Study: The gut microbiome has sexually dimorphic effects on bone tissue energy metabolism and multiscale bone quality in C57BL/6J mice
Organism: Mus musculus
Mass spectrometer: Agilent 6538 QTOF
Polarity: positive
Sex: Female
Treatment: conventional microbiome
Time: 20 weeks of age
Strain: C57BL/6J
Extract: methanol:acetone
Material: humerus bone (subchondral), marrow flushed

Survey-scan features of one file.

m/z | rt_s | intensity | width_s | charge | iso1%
175.118 | 775 | 1.1e3 | 8 | - | -
110.056 | 775 | 1.1e3 | 11 | - | -
110.941 | 777 | 2.1e3 | 78 | - | -
110.067 | 777 | 1.6e3 | 12 | - | -
132.099 | 777 | 1.5e3 | 46 | - | -
295.188 | 777 | 1.4e3 | 52 | - | -
319.219 | 777 | 8.3e2 | 10 | - | -
231.905 | 778 | 1.9e3 | 94 | - | -
173.076 | 778 | 1.5e3 | 15 | - | -
166.128 | 779 | 1.5e3 | 12 | - | -
197.910 | 779 | 8.5e2 | 12 | - | -
220.880 | 781 | 1.7e3 | 29 | - | -
193.991 | 781 | 1.0e3 | 16 | - | -
220.875 | 782 | 1.4e3 | 12 | - | -
148.089 | 782 | 1.0e3 | 10 | - | -
126.961 | 783 | 2.5e3 | 7 | - | -
297.164 | 783 | 1.5e3 | 16 | - | -
267.261 | 783 | 1.2e3 | 14 | - | -
106.062 | 783 | 9.3e2 | 10 | - | -
193.928 | 785 | 1.7e3 | 12 | - | -
215.119 | 786 | 2.1e3 | 71 | - | -
214.910 | 787 | 2.7e3 | 22 | - | -
120.964 | 787 | 2.2e3 | 20 | - | -
116.928 | 787 | 1.4e3 | 14 | - | -
109.987 | 787 | 1.0e3 | 46 | - | -
111.943 | 789 | 1.9e3 | 22 | - | -
128.948 | 789 | 1.1e3 | 10 | - | -
126.124 | 790 | 1.5e3 | 44 | - | -
381.291 | 790 | 1.1e3 | 57 | - | -
305.154 | 792 | 2.1e3 | 93 | - | -
200.852 | 792 | 1.1e3 | 7 | - | -
120.078 | 792 | 1.1e3 | 16 | - | -
161.101 | 792 | 1.1e3 | 16 | - | -
162.916 | 793 | 1.5e3 | 42 | - | -
220.932 | 794 | 1.4e3 | 8 | - | -
121.086 | 794 | 1.3e3 | 10 | - | -
160.176 | 794 | 1.2e3 | 44 | - | -
217.103 | 796 | 3.6e3 | 15 | - | -
110.067 | 796 | 2.0e3 | 12 | - | -
193.904 | 796 | 1.5e3 | 34 | - | -
262.918 | 796 | 1.4e3 | 23 | - | -
1221.975 | 797 | 1.6e3 | 227 | - | -
126.997 | 797 | 1.5e3 | 18 | - | -
226.901 | 797 | 1.0e3 | 23 | - | -
234.902 | 797 | 8.2e2 | 15 | - | -
126.961 | 798 | 1.9e3 | 30 | - | -
123.154 | 798 | 1.0e3 | 29 | - | -
123.135 | 800 | 1.6e3 | 193 | - | -
256.902 | 800 | 1.2e3 | 20 | - | -
158.972 | 800 | 1.2e3 | 11 | - | -
226.152 | 800 | 9.6e2 | 12 | - | -
100.074 | 801 | 1.2e3 | 18 | - | -
213.881 | 801 | 8.5e2 | 19 | - | -
114.088 | 801 | 7.3e2 | 8 | - | -
126.124 | 802 | 1.4e3 | 8 | - | -
166.936 | 802 | 1.2e3 | 23 | - | -
238.863 | 802 | 1.1e3 | 18 | - | -
120.964 | 804 | 2.9e3 | 48 | - | -
111.940 | 804 | 2.4e3 | 64 | - | -
125.960 | 804 | 1.2e3 | 29 | - | -
289.119 | 804 | 9.9e2 | 14 | - | -
285.276 | 805 | 2.2e3 | 29 | - | -
282.902 | 805 | 8.7e2 | 14 | - | -
1521.956 | 805 | 8.6e2 | 7 | - | -
132.063 | 806 | 1.7e3 | 33 | - | -
204.889 | 806 | 1.0e3 | 18 | - | -
113.935 | 806 | 9.2e2 | 12 | - | -
217.097 | 808 | 4.1e3 | 16 | - | -
193.923 | 809 | 1.9e3 | 27 | - | -
243.936 | 809 | 1.3e3 | 48 | - | -
141.957 | 812 | 2.9e3 | 26 | - | -
120.968 | 812 | 2.8e3 | 27 | - | -
301.134 | 812 | 1.8e3 | 20 | - | -
237.869 | 812 | 1.3e3 | 11 | - | -
220.932 | 812 | 1.1e3 | 10 | - | -
285.271 | 813 | 1.8e3 | 8 | - | -
241.877 | 813 | 1.3e3 | 26 | - | -
291.187 | 813 | 1.1e3 | 14 | - | -
328.860 | 815 | 1.2e3 | 11 | - | -
126.062 | 815 | 1.1e3 | 40 | - | -
109.987 | 816 | 1.1e3 | 16 | - | -
126.089 | 816 | 9.5e2 | 12 | - | -
137.106 | 817 | 2.9e3 | 57 | - | -
110.941 | 817 | 2.0e3 | 53 | - | -
295.188 | 817 | 1.1e3 | 25 | - | -
116.973 | 817 | 9.9e2 | 11 | - | -
132.899 | 817 | 9.0e2 | 15 | - | -
1521.954 | 817 | 8.4e2 | 7 | - | -
166.128 | 819 | 1.7e3 | 27 | - | -
146.077 | 819 | 1.6e3 | 101 | - | -
148.110 | 820 | 1.8e3 | 23 | - | -
126.997 | 820 | 1.3e3 | 12 | - | -
100.928 | 821 | 1.5e3 | 31 | - | -
149.021 | 821 | 1.3e3 | 18 | - | -
126.965 | 824 | 1.9e3 | 22 | - | -
197.910 | 824 | 1.5e3 | 27 | - | -
297.164 | 824 | 1.2e3 | 33 | - | -
256.902 | 826 | 9.3e2 | 15 | - | -
217.097 | 828 | 4.4e3 | 29 | - | -
243.882 | 828 | 1.2e3 | 15 | - | -
106.047 | 828 | 1.1e3 | 22 | - | -
305.154 | 830 | 1.4e3 | 12 | - | -
193.972 | 830 | 9.3e2 | 10 | - | -
121.086 | 831 | 1.3e3 | 18 | - | -
116.069 | 831 | 8.4e2 | 12 | - | -
220.880 | 832 | 1.3e3 | 63 | - | -
200.852 | 832 | 8.8e2 | 8 | - | -
105.940 | 834 | 1.3e3 | 19 | - | -
109.987 | 834 | 1.0e3 | 7 | - | -
124.986 | 834 | 8.5e2 | 15 | - | -
158.959 | 835 | 1.7e3 | 72 | - | -
161.977 | 835 | 1.4e3 | 49 | - | -
289.119 | 835 | 1.1e3 | 7 | - | -
148.105 | 835 | 1.0e3 | 7 | - | -
132.063 | 836 | 2.1e3 | 34 | - | -
220.932 | 836 | 1.5e3 | 16 | - | -
296.888 | 836 | 9.4e2 | 11 | - | -
262.918 | 838 | 1.4e3 | 41 | - | -
120.078 | 839 | 1.1e3 | 10 | - | -
139.104 | 839 | 9.8e2 | 8 | - | -
142.974 | 841 | 3.2e3 | 86 | - | -
239.234 | 841 | 1.4e3 | 15 | - | -
198.125 | 841 | 1.1e3 | 5 | - | -
114.951 | 842 | 1.7e3 | 20 | - | -
126.957 | 842 | 1.7e3 | 15 | - | -
220.927 | 842 | 1.4e3 | 7 | - | -
120.968 | 843 | 2.6e3 | 12 | - | -
1243.956 | 843 | 1.5e3 | 94 | - | -
166.128 | 843 | 1.3e3 | 19 | - | -
381.291 | 843 | 1.2e3 | 14 | - | -
132.099 | 843 | 1.1e3 | 22 | - | -
125.960 | 843 | 8.5e2 | 15 | - | -
141.953 | 845 | 2.5e3 | 41 | - | -
226.152 | 845 | 1.2e3 | 31 | - | -
143.991 | 846 | 1.9e3 | 11 | - | -
162.123 | 846 | 1.0e3 | 18 | - | -
134.093 | 847 | 1.3e3 | 12 | - | -
215.083 | 849 | 1.5e3 | 25 | - | -
243.882 | 849 | 1.3e3 | 16 | - | -
148.110 | 849 | 1.2e3 | 16 | - | -
324.886 | 850 | 1.1e3 | 26 | - | -
109.987 | 850 | 8.3e2 | 15 | - | -
120.964 | 851 | 3.0e3 | 16 | - | -
139.104 | 853 | 1.2e3 | 19 | - | -
291.187 | 853 | 9.0e2 | 8 | - | -
256.896 | 854 | 1.0e3 | 10 | - | -
205.905 | 856 | 1.7e3 | 53 | - | -
111.940 | 856 | 1.6e3 | 10 | - | -
236.851 | 856 | 1.4e3 | 22 | - | -
114.914 | 856 | 1.3e3 | 48 | - | -
414.266 | 856 | 1.2e3 | 14 | - | -
148.093 | 856 | 1.1e3 | 20 | - | -
193.928 | 857 | 1.4e3 | 12 | - | -
114.955 | 858 | 1.8e3 | 60 | - | -
166.133 | 858 | 1.7e3 | 15 | - | -
114.088 | 858 | 1.5e3 | 29 | - | -
126.997 | 858 | 1.3e3 | 19 | - | -
250.174 | 858 | 9.3e2 | 14 | - | -
100.074 | 860 | 1.5e3 | 8 | - | -
217.103 | 861 | 4.2e3 | 25 | - | -
111.943 | 862 | 1.7e3 | 44 | - | -
110.067 | 862 | 1.4e3 | 42 | - | -
137.102 | 864 | 2.3e3 | 23 | - | -
116.973 | 864 | 1.3e3 | 38 | - | -
328.860 | 864 | 9.6e2 | 12 | - | -
120.968 | 866 | 2.7e3 | 14 | - | -
296.888 | 866 | 9.1e2 | 19 | - | -
248.893 | 868 | 1.5e3 | 33 | - | -
289.119 | 868 | 1.4e3 | 25 | - | -
243.936 | 868 | 1.3e3 | 37 | - | -
267.113 | 868 | 1.1e3 | 19 | - | -
305.239 | 868 | 8.3e2 | 7 | - | -
120.964 | 871 | 2.3e3 | 5 | - | -
158.976 | 871 | 1.6e3 | 12 | - | -
220.932 | 871 | 1.5e3 | 29 | - | -
126.062 | 871 | 1.2e3 | 14 | - | -
217.097 | 872 | 3.9e3 | 25 | - | -
295.188 | 872 | 8.5e2 | 22 | - | -
158.959 | 873 | 1.3e3 | 34 | - | -
134.940 | 873 | 9.6e2 | 18 | - | -
100.928 | 875 | 1.7e3 | 29 | - | -
162.123 | 875 | 1.2e3 | 44 | - | -
236.851 | 875 | 9.9e2 | 11 | - | -
124.148 | 876 | 1.4e3 | 10 | - | -
193.923 | 877 | 1.6e3 | 86 | - | -
121.086 | 877 | 8.3e2 | 11 | - | -
285.271 | 879 | 2.5e3 | 20 | - | -
305.154 | 879 | 1.6e3 | 49 | - | -
226.173 | 879 | 1.1e3 | 19 | - | -
120.078 | 879 | 1.0e3 | 16 | - | -
217.103 | 883 | 4.2e3 | 14 | - | -
381.291 | 883 | 1.3e3 | 12 | - | -
269.129 | 883 | 1.0e3 | 34 | - | -
276.886 | 883 | 1.0e3 | 15 | - | -
126.062 | 884 | 1.2e3 | 14 | - | -
126.965 | 885 | 1.5e3 | 14 | - | -
111.940 | 885 | 1.4e3 | 30 | - | -
124.152 | 885 | 1.4e3 | 15 | - | -
250.174 | 885 | 9.7e2 | 16 | - | -
132.099 | 887 | 1.2e3 | 98 | - | -
123.007 | 887 | 9.1e2 | 29 | - | -
100.074 | 888 | 2.1e3 | 12 | - | -
134.093 | 888 | 1.5e3 | 54 | - | -
305.148 | 888 | 1.5e3 | 18 | - | -
220.927 | 888 | 1.1e3 | 12 | - | -
231.905 | 890 | 1.5e3 | 27 | - | -
109.987 | 891 | 8.0e2 | 16 | - | -
106.062 | 892 | 1.3e3 | 78 | - | -
120.078 | 894 | 1.0e3 | 14 | - | -
137.106 | 895 | 2.9e3 | 57 | - | -
183.971 | 895 | 1.1e3 | 12 | - | -
140.915 | 896 | 1.1e3 | 19 | - | -
102.127 | 896 | 1.1e3 | 12 | - | -
262.918 | 896 | 1.1e3 | 30 | - | -
1521.951 | 896 | 9.7e2 | 40 | - | -
239.234 | 896 | 8.6e2 | 8 | - | -
161.977 | 898 | 1.4e3 | 49 | - | -
288.918 | 899 | 1.4e3 | 56 | - | -
174.874 | 899 | 1.3e3 | 19 | - | -
126.997 | 899 | 1.1e3 | 14 | - | -
123.054 | 900 | 1.9e3 | 135 | - | -
128.948 | 900 | 1.1e3 | 26 | - | -
116.973 | 900 | 1.1e3 | 11 | - | -
160.176 | 900 | 1.0e3 | 23 | - | -
305.154 | 902 | 1.6e3 | 18 | - | -
124.152 | 902 | 1.2e3 | 7 | - | -
285.271 | 903 | 2.1e3 | 20 | - | -
134.887 | 903 | 1.5e3 | 15 | - | -
193.991 | 903 | 8.9e2 | 11 | - | -
138.097 | 905 | 6.1e3 | 16 | - | -
148.105 | 905 | 1.0e3 | 7 | - | -
143.995 | 907 | 2.1e3 | 65 | - | -
381.291 | 907 | 1.6e3 | 12 | - | -
205.905 | 907 | 1.2e3 | 45 | - | -
291.187 | 907 | 1.0e3 | 16 | - | -
120.968 | 909 | 2.5e3 | 12 | - | -
141.953 | 909 | 2.2e3 | 25 | - | -
134.891 | 909 | 1.8e3 | 25 | - | -
285.276 | 910 | 2.5e3 | 44 | - | -
148.110 | 910 | 1.4e3 | 22 | - | -
121.086 | 910 | 1.2e3 | 18 | - | -
123.007 | 910 | 9.0e2 | 10 | - | -
220.932 | 913 | 1.5e3 | 18 | - | -
244.915 | 914 | 3.2e3 | 79 | - | -
123.962 | 914 | 3.1e3 | 123 | - | -
158.972 | 914 | 1.7e3 | 90 | - | -
168.951 | 914 | 1.2e3 | 14 | - | -
193.972 | 914 | 1.2e3 | 27 | - | -
220.880 | 914 | 1.0e3 | 22 | - | -
109.099 | 914 | 9.5e2 | 7 | - | -
141.957 | 917 | 2.8e3 | 23 | - | -
270.912 | 917 | 1.0e3 | 14 | - | -
214.136 | 918 | 2.0e3 | 37 | - | -
100.928 | 918 | 1.5e3 | 23 | - | -
425.210 | 918 | 9.9e2 | 15 | - | -
120.964 | 920 | 2.8e3 | 65 | - | -
116.928 | 920 | 1.4e3 | 124 | - | -
126.997 | 920 | 1.2e3 | 8 | - | -
137.958 | 921 | 2.3e3 | 12 | - | -
381.291 | 921 | 1.4e3 | 7 | - | -
245.127 | 921 | 1.1e3 | 14 | - | -
305.148 | 921 | 1.1e3 | 18 | - | -
193.991 | 922 | 1.3e3 | 26 | - | -
296.882 | 922 | 1.3e3 | 22 | - | -
243.936 | 924 | 1.4e3 | 14 | - | -
305.239 | 924 | 1.3e3 | 42 | - | -
106.062 | 924 | 1.3e3 | 57 | - | -
212.140 | 924 | 1.2e3 | 8 | - | -
300.910 | 924 | 9.1e2 | 15 | - | -
289.155 | 926 | 8.7e2 | 18 | - | -
139.002 | 928 | 1.1e3 | 8 | - | -
109.987 | 928 | 8.4e2 | 15 | - | -
132.063 | 929 | 1.4e3 | 49 | - | -
111.940 | 930 | 1.5e3 | 30 | - | -
105.940 | 930 | 1.3e3 | 22 | - | -
217.097 | 933 | 4.4e3 | 12 | - | -
110.067 | 933 | 1.2e3 | 22 | - | -
214.910 | 936 | 2.6e3 | 16 | - | -
126.997 | 936 | 1.6e3 | 16 | - | -
258.247 | 936 | 8.0e2 | 15 | - | -
161.977 | 937 | 1.5e3 | 15 | - | -
162.123 | 937 | 1.2e3 | 23 | - | -
1521.953 | 937 | 9.2e2 | 18 | - | -
250.174 | 937 | 8.4e2 | 8 | - | -
137.962 | 939 | 2.7e3 | 41 | - | -
102.951 | 939 | 1.6e3 | 60 | - | -
133.004 | 939 | 8.4e2 | 14 | - | -
177.955 | 939 | 8.2e2 | 10 | - | -
217.103 | 940 | 4.0e3 | 14 | - | -
130.155 | 940 | 2.1e3 | 29 | - | -
146.077 | 940 | 1.6e3 | 84 | - | -
160.176 | 940 | 1.2e3 | 34 | - | -
174.874 | 941 | 1.2e3 | 18 | - | -
267.113 | 941 | 1.1e3 | 30 | - | -
137.106 | 943 | 2.1e3 | 30 | - | -
134.887 | 943 | 1.3e3 | 16 | - | -
220.932 | 943 | 1.3e3 | 8 | - | -
114.955 | 944 | 1.9e3 | 50 | - | -
168.951 | 944 | 1.3e3 | 8 | - | -
259.108 | 944 | 1.0e3 | 16 | - | -
148.110 | 945 | 1.2e3 | 11 | - | -
100.939 | 945 | 1.2e3 | 7 | - | -
123.007 | 945 | 1.2e3 | 25 | - | -
143.995 | 948 | 1.8e3 | 11 | - | -
245.127 | 948 | 1.1e3 | 20 | - | -
112.987 | 948 | 8.3e2 | 10 | - | -
161.977 | 951 | 1.4e3 | 23 | - | -
105.068 | 951 | 8.8e2 | 15 | - | -
100.074 | 952 | 1.6e3 | 46 | - | -
100.928 | 952 | 1.4e3 | 23 | - | -
124.148 | 952 | 1.0e3 | 12 | - | -
269.129 | 952 | 9.4e2 | 14 | - | -
291.187 | 952 | 9.1e2 | 10 | - | -
285.276 | 955 | 1.7e3 | 5 | - | -
134.093 | 955 | 1.5e3 | 37 | - | -
166.128 | 956 | 1.2e3 | 12 | - | -
381.291 | 956 | 1.2e3 | 30 | - | -
305.148 | 956 | 1.1e3 | 12 | - | -
102.127 | 956 | 1.0e3 | 14 | - | -
120.078 | 958 | 1.5e3 | 11 | - | -
217.097 | 959 | 4.2e3 | 25 | - | -
141.957 | 959 | 2.5e3 | 48 | - | -
158.976 | 959 | 1.9e3 | 31 | - | -
116.992 | 959 | 1.5e3 | 45 | - | -
214.910 | 960 | 2.0e3 | 11 | - | -
126.961 | 960 | 1.2e3 | 14 | - | -
162.123 | 960 | 1.0e3 | 11 | - | -
100.932 | 962 | 1.8e3 | 11 | - | -
215.119 | 962 | 1.6e3 | 16 | - | -
120.949 | 962 | 1.1e3 | 15 | - | -
162.916 | 962 | 1.0e3 | 41 | - | -
142.945 | 963 | 2.7e3 | 11 | - | -
305.154 | 963 | 1.5e3 | 16 | - | -
143.991 | 963 | 1.5e3 | 11 | - | -
108.961 | 964 | 2.5e3 | 12 | - | -
158.959 | 964 | 1.5e3 | 50 | - | -
134.887 | 964 | 1.4e3 | 11 | - | -
193.928 | 964 | 1.3e3 | 18 | - | -
111.943 | 966 | 1.2e3 | 26 | - | -
288.918 | 966 | 1.1e3 | 16 | - | -
296.888 | 966 | 1.1e3 | 11 | - | -
193.923 | 966 | 1.1e3 | 11 | - | -
105.940 | 967 | 1.7e3 | 31 | - | -
239.234 | 967 | 1.3e3 | 19 | - | -
193.904 | 967 | 1.2e3 | 8 | - | -
205.905 | 967 | 1.1e3 | 26 | - | -
143.995 | 970 | 2.2e3 | 65 | - | -
109.987 | 970 | 9.6e2 | 18 | - | -
110.067 | 973 | 1.6e3 | 16 | - | -
117.931 | 973 | 8.9e2 | 19 | - | -
120.968 | 974 | 2.7e3 | 26 | - | -
215.119 | 974 | 1.4e3 | 14 | - | -
183.971 | 974 | 1.1e3 | 16 | - | -
111.940 | 977 | 1.4e3 | 11 | - | -
245.133 | 977 | 1.0e3 | 7 | - | -
136.996 | 978 | 3.5e3 | 79 | - | -
128.948 | 978 | 1.5e3 | 16 | - | -
120.078 | 979 | 2.0e3 | 15 | - | -
220.927 | 979 | 1.7e3 | 48 | - | -
214.136 | 979 | 1.6e3 | 31 | - | -
220.880 | 979 | 1.1e3 | 31 | - | -
295.188 | 979 | 1.0e3 | 25 | - | -
116.928 | 981 | 1.5e3 | 56 | - | -
291.187 | 981 | 9.0e2 | 18 | - | -
130.982 | 982 | 1.5e3 | 22 | - | -
124.036 | 982 | 1.3e3 | 11 | - | -
230.884 | 984 | 1.6e3 | 91 | - | -
132.899 | 984 | 1.3e3 | 11 | - | -
111.943 | 984 | 1.2e3 | 10 | - | -
141.953 | 985 | 2.9e3 | 29 | - | -
231.905 | 985 | 1.6e3 | 38 | - | -
134.891 | 985 | 1.5e3 | 35 | - | -
243.936 | 985 | 1.1e3 | 26 | - | -
138.101 | 986 | 5.5e3 | 23 | - | -
137.106 | 986 | 2.1e3 | 22 | - | -
218.915 | 988 | 1.2e3 | 33 | - | -
217.103 | 989 | 4.1e3 | 41 | - | -
123.050 | 989 | 1.5e3 | 11 | - | -
102.940 | 990 | 1.7e3 | 27 | - | -
267.119 | 990 | 1.1e3 | 12 | - | -
114.914 | 990 | 1.1e3 | 15 | - | -
342.231 | 990 | 9.8e2 | 12 | - | -
220.932 | 992 | 1.9e3 | 20 | - | -
174.874 | 992 | 1.4e3 | 10 | - | -
220.927 | 993 | 1.7e3 | 18 | - | -
114.088 | 993 | 1.3e3 | 45 | - | -
114.955 | 994 | 1.7e3 | 11 | - | -
141.953 | 997 | 2.7e3 | 12 | - | -
215.119 | 997 | 1.5e3 | 18 | - | -
139.002 | 997 | 1.5e3 | 18 | - | -
120.078 | 997 | 1.2e3 | 15 | - | -
123.054 | 1000 | 2.4e3 | 75 | - | -
128.948 | 1000 | 1.1e3 | 18 | - | -
205.905 | 1000 | 1.1e3 | 38 | - | -
262.129 | 1000 | 9.5e2 | 20 | - | -
200.901 | 1001 | 1.5e3 | 10 | - | -
176.926 | 1001 | 1.2e3 | 12 | - | -
121.086 | 1001 | 9.8e2 | 16 | - | -
288.918 | 1003 | 9.7e2 | 19 | - | -
193.972 | 1004 | 1.3e3 | 41 | - | -
